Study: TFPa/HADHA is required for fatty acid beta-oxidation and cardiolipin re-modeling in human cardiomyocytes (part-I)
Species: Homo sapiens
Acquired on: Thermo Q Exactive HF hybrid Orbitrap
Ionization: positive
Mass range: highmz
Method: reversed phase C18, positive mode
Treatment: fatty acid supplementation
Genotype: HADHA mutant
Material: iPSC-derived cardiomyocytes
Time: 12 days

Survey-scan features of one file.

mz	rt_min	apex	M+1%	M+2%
1624.156	6.10	1.3e5	-	-
1963.923	6.10	9.7e4	102	67
1637.230	6.10	9.5e4	-	-
1608.652	6.10	8.9e4	-	-
1686.242	6.10	7.2e4	115	-
1999.923	6.10	7.2e4	-	-
1591.632	6.10	6.7e4	86	-
1658.211	6.10	6.4e4	-	-
1951.425	6.10	6.4e4	-	-
1572.134	6.11	2.3e5	88	-
1658.101	6.11	1.6e5	92	-
1682.209	6.11	1.4e5	96	-
1981.921	6.11	1.0e5	-	-
1427.104	6.11	1.0e5	101	43
1993.941	6.11	1.0e5	-	-
1972.917	6.11	9.6e4	-	-
1453.118	6.11	9.6e4	-	-
1994.437	6.11	9.4e4	-	-
1588.629	6.11	9.1e4	73	-
1972.429	6.11	9.1e4	115	-
1604.144	6.11	8.6e4	-	-
1472.099	6.11	8.3e4	71	-
1637.639	6.11	8.3e4	84	-
1667.200	6.11	7.3e4	51	-
1965.420	6.11	6.9e4	-	-
1953.416	6.11	6.5e4	-	-
1953.928	6.11	6.5e4	-	-
1685.140	6.11	6.1e4	-	-
1580.631	6.11	5.8e4	-	-
1224.842	6.11	5.7e4	95	-
1983.436	6.11	5.6e4	204	-
1629.641	6.11	5.0e4	-	-
1663.159	6.11	1.4e5	-	-
1655.169	6.11	9.8e4	-	-
1948.901	6.11	7.0e4	-	-
1577.117	6.11	6.8e4	115	-
1563.629	6.11	6.4e4	-	-
1969.913	6.11	6.1e4	122	-
1960.427	6.11	5.9e4	144	-
1650.149	6.11	5.5e4	-	-
